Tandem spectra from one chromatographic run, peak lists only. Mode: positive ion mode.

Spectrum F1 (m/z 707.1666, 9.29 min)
86.097 : 24 | 184.072 : 538 | 184.886 : 42 | 185.078 : 38 | 355.066 : 29 | 401.308 : 25 | 427.313 : 66 | 707.167 : 1000

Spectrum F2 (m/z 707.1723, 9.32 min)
184.072 : 1000 | 184.888 : 57 | 185.075 : 72 | 200.952 : 43 | 427.312 : 51 | 707.170 : 126

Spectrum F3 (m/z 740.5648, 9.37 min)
528.351 : 18 | 578.511 : 24 | 579.512 : 17 | 737.158 : 6 | 737.499 : 11 | 738.543 : 9 | 740.565 : 1000

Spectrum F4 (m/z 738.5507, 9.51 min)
184.889 : 27 | 216.924 : 18 | 226.956 : 12 | 413.300 : 14 | 414.307 : 14 | 415.314 : 60 | 416.325 : 16 | 735.506 : 22 | 736.495 : 20 | 738.550 : 1000

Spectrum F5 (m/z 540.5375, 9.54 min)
85.101 : 47 | 184.887 : 132 | 200.951 : 163 | 226.875 : 55 | 256.263 : 911 | 257.265 : 216 | 274.270 : 55 | 282.279 : 362 | 283.263 : 275 | 284.265 : 130 | 284.294 : 418 | 285.298 : 53 | 302.301 : 64 | 311.294 : 823 | 312.295 : 193 | 401.300 : 43 | 415.313 : 56 | 499.272 : 491 | 500.278 : 146 | 522.480 : 56 | 537.337 : 48 | 537.585 : 121 | 538.597 : 78 | 540.536 : 1000

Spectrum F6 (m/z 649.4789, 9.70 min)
128.031 : 98 | 158.964 : 46 | 164.922 : 48 | 184.886 : 96 | 216.922 : 65 | 242.848 : 45 | 252.876 : 65 | 320.872 : 54 | 421.268 : 161 | 562.443 : 169 | 646.162 : 68 | 646.623 : 44 | 647.428 : 81 | 649.476 : 1000

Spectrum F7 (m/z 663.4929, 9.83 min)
90.978 : 6 | 128.032 : 35 | 128.954 : 10 | 158.962 : 7 | 184.888 : 10 | 200.951 : 12 | 216.921 : 9 | 226.949 : 23 | 252.874 : 11 | 264.928 : 9 | 311.294 : 28 | 320.869 : 6 | 334.235 : 20 | 403.255 : 15 | 421.269 : 118 | 422.267 : 27 | 423.269 : 7 | 429.327 : 18 | 435.288 : 6 | 457.329 : 16 | 495.271 : 8 | 558.450 : 12 | 559.448 : 10 | 576.460 : 97 | 577.465 : 40 | 594.515 : 37 | 596.513 : 6 | 601.503 : 15 | 627.441 : 10 | 645.487 : 39 | 646.490 : 19 | 647.483 : 9 | 660.423 : 6 | 661.453 : 6 | 661.502 : 6 | 663.494 : 1000

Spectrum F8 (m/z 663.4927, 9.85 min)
90.975 : 13 | 128.031 : 34 | 158.961 : 7 | 184.887 : 11 | 185.053 : 8 | 200.951 : 10 | 226.949 : 9 | 252.873 : 11 | 311.289 : 19 | 320.865 : 9 | 334.233 : 28 | 348.254 : 9 | 403.257 : 16 | 404.263 : 10 | 421.267 : 159 | 422.269 : 36 | 423.266 : 13 | 429.334 : 11 | 435.284 : 18 | 457.324 : 38 | 458.339 : 10 | 495.268 : 9 | 558.453 : 20 | 576.460 : 169 | 577.461 : 41 | 578.468 : 14 | 594.504 : 24 | 595.514 : 10 | 601.489 : 12 | 627.431 : 8 | 645.482 : 52 | 646.487 : 17 | 661.474 : 9 | 661.520 : 10 | 663.493 : 1000

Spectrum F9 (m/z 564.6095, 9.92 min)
90.976 : 108 | 158.962 : 197 | 184.887 : 36 | 195.101 : 44 | 226.950 : 315 | 252.872 : 36 | 281.294 : 36 | 282.281 : 192 | 299.302 : 73 | 309.319 : 40 | 310.312 : 178 | 311.314 : 59 | 327.340 : 52 | 429.330 : 106 | 550.514 : 30 | 561.395 : 40 | 561.526 : 37 | 562.406 : 61 | 562.473 : 79 | 562.581 : 38 | 562.625 : 47 | 564.609 : 1000

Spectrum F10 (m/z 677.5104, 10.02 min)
90.977 : 7 | 128.029 : 13 | 200.951 : 31 | 216.919 : 8 | 226.950 : 6 | 252.879 : 7 | 336.926 : 22 | 348.254 : 21 | 417.274 : 15 | 435.284 : 106 | 436.287 : 36 | 441.325 : 6 | 443.348 : 39 | 444.347 : 9 | 538.517 : 14 | 544.458 : 9 | 572.457 : 9 | 573.486 : 6 | 590.475 : 114 | 591.482 : 36 | 592.494 : 7 | 615.525 : 11 | 631.359 : 6 | 659.501 : 37 | 660.496 : 11 | 674.397 : 6 | 674.547 : 6 | 677.509 : 1000

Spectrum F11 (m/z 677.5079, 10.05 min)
128.951 : 25 | 200.951 : 164 | 216.922 : 49 | 226.951 : 33 | 336.924 : 58 | 348.257 : 37 | 417.275 : 24 | 435.284 : 119 | 436.282 : 27 | 441.326 : 48 | 443.347 : 95 | 444.345 : 39 | 538.526 : 74 | 590.484 : 67 | 591.483 : 51 | 659.499 : 60 | 660.500 : 30 | 675.476 : 28 | 675.684 : 38 | 677.509 : 1000

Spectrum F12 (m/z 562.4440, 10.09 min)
90.976 : 160 | 158.963 : 303 | 184.890 : 60 | 193.083 : 53 | 200.952 : 150 | 226.949 : 365 | 242.847 : 54 | 282.281 : 95 | 310.310 : 204 | 559.125 : 72 | 559.418 : 112 | 559.517 : 1000 | 560.518 : 577 | 562.437 : 94

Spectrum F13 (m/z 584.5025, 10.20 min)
90.978 : 249 | 107.966 : 175 | 158.964 : 244 | 184.888 : 428 | 200.951 : 215 | 216.923 : 400 | 226.952 : 529 | 242.846 : 270 | 243.941 : 175 | 252.882 : 146 | 255.229 : 182 | 310.832 : 194 | 410.437 : 204 | 581.280 : 194 | 581.604 : 251 | 582.281 : 177 | 582.582 : 132 | 584.502 : 1000

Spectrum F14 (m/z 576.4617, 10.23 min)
90.976 : 16 | 158.963 : 30 | 216.922 : 31 | 226.948 : 14 | 334.234 : 86 | 346.782 : 13 | 348.257 : 14 | 352.256 : 14 | 573.503 : 17 | 574.499 : 16 | 576.460 : 1000

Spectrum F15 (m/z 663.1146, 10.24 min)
90.974 : 193 | 128.951 : 145 | 158.962 : 675 | 184.888 : 185 | 200.955 : 205 | 226.951 : 696 | 252.876 : 325 | 311.293 : 1000 | 320.862 : 396 | 388.848 : 124 | 396.214 : 482 | 397.215 : 120 | 495.268 : 246 | 551.336 : 132 | 592.518 : 141 | 598.440 : 425 | 599.471 : 167 | 661.496 : 224 | 663.113 : 849

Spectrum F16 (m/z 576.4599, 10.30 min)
90.978 : 67 | 184.887 : 47 | 200.951 : 88 | 216.920 : 74 | 243.939 : 43 | 334.235 : 139 | 573.438 : 90 | 573.497 : 122 | 576.461 : 1000

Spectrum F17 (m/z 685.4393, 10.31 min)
90.974 : 73 | 158.961 : 92 | 216.924 : 132 | 218.923 : 60 | 226.950 : 232 | 243.941 : 61 | 264.927 : 58 | 337.160 : 37 | 342.874 : 36 | 352.895 : 35 | 485.354 : 86 | 546.508 : 37 | 547.490 : 48 | 617.454 : 37 | 682.123 : 38 | 682.540 : 38 | 683.132 : 57 | 683.421 : 66 | 683.530 : 42 | 685.436 : 1000

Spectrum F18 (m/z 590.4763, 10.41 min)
90.973 : 45 | 158.962 : 129 | 184.885 : 34 | 193.083 : 40 | 200.953 : 91 | 216.922 : 140 | 226.950 : 111 | 252.874 : 105 | 320.863 : 41 | 348.249 : 82 | 457.360 : 50 | 587.442 : 40 | 587.550 : 849 | 588.496 : 35 | 588.553 : 364 | 590.476 : 1000

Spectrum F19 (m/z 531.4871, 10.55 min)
90.976 : 229 | 123.041 : 46 | 128.953 : 55 | 132.985 : 32 | 158.963 : 331 | 167.075 : 35 | 197.077 : 50 | 200.950 : 148 | 226.951 : 265 | 311.147 : 41 | 373.231 : 30 | 419.219 : 31 | 473.400 : 59 | 529.312 : 38 | 529.381 : 53 | 529.420 : 39 | 531.487 : 1000

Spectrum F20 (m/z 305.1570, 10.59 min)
91.053 : 114 | 212.236 : 99 | 249.113 : 73 | 305.155 : 1000

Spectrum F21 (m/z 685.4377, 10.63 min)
80.948 : 32 | 90.976 : 72 | 158.965 : 47 | 200.953 : 54 | 209.078 : 34 | 216.920 : 315 | 218.921 : 62 | 226.950 : 241 | 352.901 : 51 | 619.455 : 32 | 682.205 : 35 | 682.578 : 47 | 683.428 : 69 | 683.549 : 47 | 683.619 : 35 | 685.439 : 1000

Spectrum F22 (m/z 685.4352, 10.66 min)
90.976 : 70 | 158.964 : 106 | 181.081 : 32 | 200.950 : 39 | 216.921 : 272 | 217.922 : 29 | 218.916 : 54 | 226.950 : 253 | 342.873 : 29 | 344.868 : 36 | 619.455 : 40 | 683.422 : 38 | 683.472 : 32 | 685.439 : 1000

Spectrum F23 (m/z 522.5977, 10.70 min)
80.947 : 66 | 124.084 : 29 | 158.964 : 43 | 179.071 : 34 | 184.887 : 63 | 209.076 : 33 | 216.922 : 81 | 226.949 : 62 | 237.106 : 49 | 251.126 : 30 | 252.874 : 48 | 320.863 : 31 | 481.284 : 68 | 519.372 : 33 | 522.599 : 1000

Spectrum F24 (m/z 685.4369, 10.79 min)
90.975 : 56 | 158.964 : 90 | 200.953 : 46 | 216.923 : 235 | 218.919 : 54 | 226.952 : 212 | 311.143 : 31 | 683.524 : 24 | 685.436 : 1000

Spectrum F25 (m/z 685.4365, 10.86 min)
216.922 : 12 | 226.951 : 10 | 685.435 : 1000

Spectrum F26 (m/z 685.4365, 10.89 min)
685.437 : 1000

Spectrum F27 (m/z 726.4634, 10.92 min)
685.437 : 1000 | 686.441 : 485 | 687.444 : 106

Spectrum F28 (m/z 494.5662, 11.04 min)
90.976 : 329 | 123.042 : 58 | 158.962 : 294 | 162.995 : 49 | 163.072 : 46 | 221.113 : 53 | 223.096 : 40 | 226.951 : 313 | 237.109 : 53 | 268.296 : 41 | 270.313 : 68 | 357.149 : 39 | 491.312 : 44 | 494.566 : 1000

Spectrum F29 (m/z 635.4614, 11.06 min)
90.976 : 109 | 158.963 : 513 | 226.950 : 1000 | 283.263 : 238 | 311.293 : 172 | 362.925 : 71 | 567.475 : 738 | 568.478 : 305 | 633.139 : 70 | 633.427 : 70

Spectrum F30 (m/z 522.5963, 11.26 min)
90.973 : 43 | 123.040 : 37 | 158.962 : 73 | 219.025 : 42 | 223.088 : 31 | 237.110 : 27 | 270.317 : 35 | 277.138 : 32 | 317.208 : 28 | 481.280 : 105 | 519.266 : 28 | 520.574 : 43 | 522.598 : 1000

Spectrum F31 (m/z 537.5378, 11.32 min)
200.950 : 130 | 281.295 : 179 | 282.279 : 1000 | 283.282 : 221 | 299.304 : 261 | 300.307 : 56 | 311.295 : 46

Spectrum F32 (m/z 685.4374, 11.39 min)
158.962 : 39 | 216.923 : 52 | 218.919 : 18 | 226.950 : 82 | 559.518 : 21 | 614.545 : 13 | 615.545 : 12 | 683.449 : 25 | 683.632 : 24 | 685.435 : 1000

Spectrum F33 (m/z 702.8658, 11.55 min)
90.975 : 46 | 158.963 : 288 | 226.951 : 1000 | 227.955 : 43 | 362.926 : 141 | 430.912 : 65

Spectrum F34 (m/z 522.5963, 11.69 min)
123.041 : 28 | 132.990 : 13 | 158.959 : 22 | 181.081 : 15 | 226.951 : 17 | 237.106 : 25 | 270.315 : 19 | 279.158 : 15 | 296.331 : 12 | 298.353 : 27 | 463.273 : 12 | 481.288 : 24 | 482.293 : 14 | 519.359 : 12 | 520.259 : 13 | 520.365 : 17 | 522.598 : 1000

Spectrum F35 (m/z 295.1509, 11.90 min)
90.976 : 1000 | 91.979 : 58 | 123.040 : 51 | 158.962 : 425 | 179.068 : 116 | 226.953 : 78 | 235.091 : 161 | 237.107 : 244 | 293.133 : 63 | 295.149 : 109

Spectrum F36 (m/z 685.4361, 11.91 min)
137.057 : 18 | 158.964 : 42 | 181.083 : 15 | 216.922 : 17 | 218.918 : 17 | 226.949 : 72 | 295.147 : 16 | 343.223 : 14 | 347.189 : 13 | 682.596 : 16 | 683.349 : 23 | 683.438 : 21 | 683.627 : 24 | 685.436 : 1000

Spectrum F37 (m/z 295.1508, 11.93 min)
90.976 : 1000 | 158.963 : 227 | 161.018 : 46 | 179.068 : 198 | 226.947 : 96 | 235.091 : 119 | 237.108 : 184

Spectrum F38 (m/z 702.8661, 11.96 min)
90.976 : 44 | 158.964 : 242 | 226.951 : 1000 | 227.952 : 45 | 362.925 : 176 | 430.916 : 76

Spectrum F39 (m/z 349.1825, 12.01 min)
237.107 : 39 | 293.135 : 130 | 347.178 : 53 | 349.182 : 1000

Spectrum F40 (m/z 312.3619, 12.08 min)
90.976 : 102 | 107.966 : 212 | 158.961 : 49 | 310.317 : 75 | 312.363 : 1000

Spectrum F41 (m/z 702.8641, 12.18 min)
158.963 : 291 | 184.071 : 86 | 226.950 : 1000 | 227.955 : 55 | 294.938 : 55 | 362.925 : 228 | 430.913 : 68

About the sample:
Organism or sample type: Mus musculus
Acquired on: maXis
Treatment: Salmonella infection
Extract: 50% methanol
Time: day 10
Method: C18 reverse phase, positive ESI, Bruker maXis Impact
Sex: female
Material: feces
Health: healthy
Title: SEED - Mouse Fecal Samples
